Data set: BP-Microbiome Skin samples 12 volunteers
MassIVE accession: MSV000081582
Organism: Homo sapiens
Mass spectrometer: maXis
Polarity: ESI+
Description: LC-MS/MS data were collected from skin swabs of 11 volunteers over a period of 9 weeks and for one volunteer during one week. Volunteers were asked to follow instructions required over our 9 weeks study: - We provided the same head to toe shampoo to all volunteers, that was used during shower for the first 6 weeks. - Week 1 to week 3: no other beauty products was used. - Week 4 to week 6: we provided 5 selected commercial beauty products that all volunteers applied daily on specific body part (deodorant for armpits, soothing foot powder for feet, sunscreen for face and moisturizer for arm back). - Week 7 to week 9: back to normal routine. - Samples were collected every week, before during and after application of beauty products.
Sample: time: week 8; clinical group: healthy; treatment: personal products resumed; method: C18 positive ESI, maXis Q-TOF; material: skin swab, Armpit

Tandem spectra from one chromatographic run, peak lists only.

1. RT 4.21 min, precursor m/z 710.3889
strong (>30%): 278.1920
medium (5-30%): 91.0518 125.0983 155.0816 156.0896 178.0786 183.1277 191.0832 193.1044 218.1115 233.1356 279.1945 279.2292 280.1979 317.1772 328.1284 329.0870 373.2157 376.1826 416.0959 459.0684 467.7813 481.1480 573.2710 641.0021 647.1116 687.2037 708.4659

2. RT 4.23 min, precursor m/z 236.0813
strong (>30%): 236.0820
medium (5-30%): 100.9890 101.0569 110.9774 133.0334 137.0134 141.0213 145.0151 155.0704 159.0641 163.0286 177.0481 179.0508 181.0594 187.0274 193.1198 217.1073 218.1102 221.0412 229.0781

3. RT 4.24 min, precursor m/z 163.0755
strong (>30%): 105.0344 106.0366 125.9914 163.0773
medium (5-30%): 134.1017
weak (<5%): 158.9012

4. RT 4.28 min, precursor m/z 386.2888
strong (>30%): 95.0924 99.0822 109.0840 125.0982 139.0827 147.1149 171.0991 175.1276 189.1128 199.1356 221.0942 239.0591 245.0435 252.0795 261.0585 277.2129 285.0758 321.1581 333.2397 340.0640 352.1831 365.1258 371.2249 384.2710 386.2859
medium (5-30%): 163.1439 206.1591 273.2126

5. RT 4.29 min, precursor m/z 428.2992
strong (>30%): 119.0866 286.0836 375.2575 428.3030
medium (5-30%): 107.0813 109.0985 135.1172 145.0462 179.0401 199.1160 201.7785 207.1708 217.1364 227.0694 227.1293 241.1908 245.0342 261.1260 263.0924 271.0876 291.0815 293.0179 320.1863 359.2542 374.1493 387.1729 389.0880 426.7547

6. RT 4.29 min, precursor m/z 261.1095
strong (>30%): 97.9673 175.1486 194.9416 208.1390 227.1503 243.2016

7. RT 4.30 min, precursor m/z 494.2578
strong (>30%): 155.0735 173.0800 217.1053 477.2294 494.2606
medium (5-30%): 109.1005 120.9880 125.0959 141.0849 156.0795 188.0890 211.1266 215.0557 227.1323 289.2157 293.1812 297.1669 380.9512 389.2761 414.1432 427.1613 461.2855 475.2702 477.1529 478.2369 479.3004 488.3033 492.2906

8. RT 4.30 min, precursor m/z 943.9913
strong (>30%): 131.0869 256.8519 299.1819 327.1134 355.1102 381.0638 386.1330 418.9836 459.1574 461.0507 474.1051 611.1591 649.0948 740.7468 748.3408 880.8133 941.0252 943.9924
medium (5-30%): 161.0508 211.0977 341.1351 387.1376 466.0840 549.2018 590.7410 805.6384 832.9153 942.2574

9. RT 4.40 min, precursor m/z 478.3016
strong (>30%): 123.0432 144.0208 157.0869 159.1190 162.1019 179.0426 207.0992 210.1312 211.1496 213.1098 215.1285 217.1451 219.1740 224.1402 239.0651 244.2070 261.1205 279.2288 298.2370 301.1725 329.1659 400.2798 423.2342 439.1883 445.1563 475.2830 476.2847 476.3454

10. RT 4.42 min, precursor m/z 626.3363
strong (>30%): 81.0321 127.0399 133.0859 137.0620 153.0887 155.0652 173.0841 181.0869 208.0728 217.1082 239.1234 272.1685 283.1153 293.0857 306.1573 310.1389 319.9298 354.2189 355.0949 404.2068 414.2926 422.5022 433.2219 433.2591 529.1368 610.3087 623.3725 626.3414

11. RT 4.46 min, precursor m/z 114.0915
strong (>30%): 114.0923
medium (5-30%): 96.0796

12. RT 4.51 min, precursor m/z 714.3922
strong (>30%): 109.0694 193.0920 209.1526 305.1601 306.1610 313.0165 319.9515 355.1702 389.2017 471.0023 477.2312 478.2305 478.3610 503.9198 521.8597 538.8345 714.3847
medium (5-30%): 207.1164 288.0101 296.2288 313.2023 314.1571 388.2532 389.1703 412.1513 498.2018 575.0997 653.2495

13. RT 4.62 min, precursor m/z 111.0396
strong (>30%): 74.9760 79.0173 87.0043 88.0243 97.0271 99.0133 100.0363 100.9111 102.0365 109.0341 111.0402

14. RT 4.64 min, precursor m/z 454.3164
strong (>30%): 101.0609 107.1307 171.0711 173.0947 221.1504 242.9662 251.1241 281.1790 327.0668 351.2549 352.9782 353.0305 382.8277 393.9103 396.9383 398.2424 403.9955 409.9065 412.9912 439.2469 454.3167
medium (5-30%): 173.1575 408.3303 452.0292 452.2701
weak (<5%): 173.1288 286.8979 400.1131

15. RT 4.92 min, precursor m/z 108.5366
strong (>30%): 90.9531 96.0096
medium (5-30%): 85.0865 100.1198

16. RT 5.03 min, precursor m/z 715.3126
strong (>30%): 101.0589 201.1309 212.1359 221.0971 227.1293 229.1411 241.2000 345.1454 352.8885 358.1774 374.8687 387.1064 434.2201 435.0490 457.2256 479.2570 483.7719 504.3170 528.4836 571.3255 615.1268 649.3279 661.2457 668.1596 672.1582 694.3558 710.9279 712.4446

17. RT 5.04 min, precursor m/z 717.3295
strong (>30%): 395.0355 431.1353 717.3331
medium (5-30%): 158.0901 169.1240 203.1447 217.1071 239.1667 255.0328 255.2392 337.1047 353.9611 365.0764 378.8435 383.2517 420.2909 421.1472 435.2231 438.8636 449.2608 539.3145 609.8232 635.7128 655.3649 663.9014 683.3626 709.7941 714.4358

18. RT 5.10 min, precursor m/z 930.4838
strong (>30%): 154.0891 177.0542 207.0993 219.1064 321.1082 369.1787 412.1635 430.2195 453.2091 466.7625 477.2790 505.2193 519.3108 526.7850 527.2277 553.2906 577.1229 637.2526 648.3507 665.1827 677.3427 689.0388 766.6861 823.1682 823.8470 887.0850 915.5033 930.4813

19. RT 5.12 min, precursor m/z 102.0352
strong (>30%): 88.0228 97.0291

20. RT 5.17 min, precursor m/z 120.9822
strong (>30%): 79.0209 84.9600 88.0215 101.1129 102.0365 102.9675 111.0381
medium (5-30%): 97.0271 109.0798 120.9793

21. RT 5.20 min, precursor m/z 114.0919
strong (>30%): 114.0910
medium (5-30%): 113.0687 114.0665 114.1154

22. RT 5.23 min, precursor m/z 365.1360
strong (>30%): 153.1013 220.9288 243.1088 248.9521 261.0330 279.1261 294.9405 297.7500 324.8955 332.1992 347.3132 349.2497 363.1761 363.3239
medium (5-30%): 186.0065 250.9887

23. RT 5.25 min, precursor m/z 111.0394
strong (>30%): 74.9743 79.0190 87.0043 88.0243 91.0271 97.0269 98.9596 99.0126 102.0365 111.0395
medium (5-30%): 96.0077

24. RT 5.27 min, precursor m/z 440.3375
strong (>30%): 440.3353
medium (5-30%): 95.0847 97.1055 99.0802 125.0937 147.1149 148.1414 154.0941 158.9662 173.1366 195.0999 217.0280 243.2110 252.2499 261.2288 279.2223 283.1458 298.7936 303.1631 309.0060 332.2643 363.2593 380.3153 397.1245 415.8888 424.2534 438.2517 438.3474

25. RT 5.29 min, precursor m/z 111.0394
strong (>30%): 79.0164 87.0080 88.0215 91.9722 99.9488 100.0303 111.0423

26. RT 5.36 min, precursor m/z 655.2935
strong (>30%): 80.9480 135.0772 204.0893 244.1699 251.1240 275.7981 305.1288 384.8412 414.0867 431.2261 437.1935 438.1923 466.9729 479.2570 489.1340 515.0205 622.7280 631.1299 636.3044 637.3378 637.5587 642.0439 655.2959
medium (5-30%): 124.1173 187.1170 412.9184 508.2980 578.1309

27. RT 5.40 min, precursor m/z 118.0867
strong (>30%): 118.0873
medium (5-30%): 116.9636 117.7432 117.9677 118.5665

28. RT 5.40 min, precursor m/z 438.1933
strong (>30%): 133.0998 139.0803 141.0636 147.1003 191.0174 201.1182 226.9406 231.1586 235.0861 237.8465 248.0932 252.1015 261.2223 279.8969 303.1180 303.9111 322.9381 324.9704 325.1389 368.7928 438.1945
medium (5-30%): 326.0572 436.1690

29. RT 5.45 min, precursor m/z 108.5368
strong (>30%): 86.5061 87.0042 98.5111

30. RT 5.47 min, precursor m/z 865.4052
strong (>30%): 155.0696 173.0806 433.2078 865.4033
medium (5-30%): 111.0421 156.0719 174.0820 177.0584 199.0967 207.0647 217.1043 327.1505 345.1510 370.1261 371.1732 389.1743 433.2430 477.2394 495.2373 545.2719 546.2471 662.4366 666.7004 788.6541 821.3793 823.5779 840.5510 863.3655

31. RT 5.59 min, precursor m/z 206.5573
strong (>30%): 105.0336 160.9912 195.0487 197.0210 197.9200

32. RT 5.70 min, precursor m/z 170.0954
strong (>30%): 92.3901 97.5191 170.0973
medium (5-30%): 98.3198 145.5588

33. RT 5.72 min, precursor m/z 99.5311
strong (>30%): 79.0172 88.0221 97.0319

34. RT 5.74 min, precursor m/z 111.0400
strong (>30%): 79.0172 99.0149 100.0282 102.0323
medium (5-30%): 92.9853

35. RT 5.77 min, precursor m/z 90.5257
strong (>30%): 88.5239
medium (5-30%): 81.9203

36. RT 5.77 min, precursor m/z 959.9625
strong (>30%): 216.9283 307.1356 339.2504 350.0894 351.1987 356.9217 365.1331 367.0806 378.1085 495.8659 499.2003 629.7519 671.2510 677.2542 678.4395 710.7314 717.0626 719.1135 826.7075 902.8552 904.1638 913.6870 937.0408 957.5803 958.0356 959.9595
medium (5-30%): 217.0835 879.7866

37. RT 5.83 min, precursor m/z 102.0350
strong (>30%): 78.9077 79.0198 84.9581 88.0238 88.0366 91.0289 97.0281

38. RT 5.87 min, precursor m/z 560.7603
strong (>30%): 106.0818 155.0777 175.1091 214.1122 318.1830 321.2078 329.2453 332.2170 337.1082 357.8124 382.9831 389.1702 395.2843 395.9406 420.5149 437.1203 440.2305 464.8745 504.2186 514.0193 536.9993 539.3235 549.7749 550.3017 552.2485 557.8635 558.3237 558.3801

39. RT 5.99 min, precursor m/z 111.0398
strong (>30%): 87.0042 88.0266 91.0270 97.0270 99.0129 109.0403 111.0389
medium (5-30%): 106.0163

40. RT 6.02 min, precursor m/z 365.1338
strong (>30%): 120.9836 244.0954 261.1698 275.1944 305.1845 334.2421 363.3162 365.1380
medium (5-30%): 211.0227 235.9679 241.1476 243.0994 243.1552 279.1759 281.1823 287.1909 293.1235 304.8234 305.2227 321.1724 325.1498 341.1317 341.1647 344.3851 346.8908 363.1798 363.2215
weak (<5%): 111.9260

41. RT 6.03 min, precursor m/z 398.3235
strong (>30%): 267.1579 283.0889 338.3431 398.3217
medium (5-30%): 111.0779 113.0687 113.0941 129.1030 141.9789 209.1296 227.7769 237.2154 255.2310 262.9183 280.2263 280.8857 296.2992 320.1649 340.2582 345.0678 365.2359 371.2173 380.2920 383.2945 396.6769
weak (<5%): 339.2872

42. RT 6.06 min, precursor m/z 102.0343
strong (>30%): 84.9618 88.0255 91.0232 97.0276
medium (5-30%): 79.0190

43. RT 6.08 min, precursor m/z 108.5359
strong (>30%): 97.5113 98.5133 103.5399
medium (5-30%): 105.0463 106.1268

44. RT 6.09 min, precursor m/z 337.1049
strong (>30%): 133.0860 215.1781 236.0654 253.9417 335.2221 337.1088
medium (5-30%): 224.1372 288.9181 303.0314 320.0118
weak (<5%): 232.2024 296.9236

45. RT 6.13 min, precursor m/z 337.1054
strong (>30%): 80.9474 133.1089 280.0199 291.2000 297.3039 337.1025
medium (5-30%): 133.0836 202.2077 320.2963 331.2067

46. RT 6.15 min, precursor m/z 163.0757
strong (>30%): 105.0375 163.0780

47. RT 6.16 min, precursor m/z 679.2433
strong (>30%): 134.9986 153.0913 157.0446 161.1416 173.0947 181.1208 247.1735 263.1633 288.9858 291.1866 333.1706 335.1911 337.1119 345.2117 348.9040 365.1410 371.1635 393.0663 416.0346 427.2927 482.3343 486.3022 584.3276 601.2771 603.4922 633.1089 660.1316 661.3631

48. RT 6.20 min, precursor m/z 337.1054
strong (>30%): 337.1031
medium (5-30%): 83.0831 99.0544 151.1005 181.1582 223.1650 286.9212 293.2117 304.2091 319.2761 319.3009
weak (<5%): 172.1465 185.0316 312.3555 330.3716

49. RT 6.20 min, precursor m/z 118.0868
strong (>30%): 118.0861
medium (5-30%): 100.9309

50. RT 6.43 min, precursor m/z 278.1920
strong (>30%): 149.0234 195.0720 205.1100 210.9013 221.1207 254.0812 257.9330 278.1902
medium (5-30%): 99.0782 158.0601 231.0528

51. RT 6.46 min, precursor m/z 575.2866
strong (>30%): 321.2434 575.2820
medium (5-30%): 99.0901 179.0453 214.9973 301.1455 308.9569 319.2158 327.1996 333.1996 353.7665 355.9422 365.1294 368.1097 387.2274 388.2726 396.8866 399.2425 427.8763 449.8802 456.3417 487.7455 497.3190 513.2714 517.1744 524.3511 525.2370 573.2703
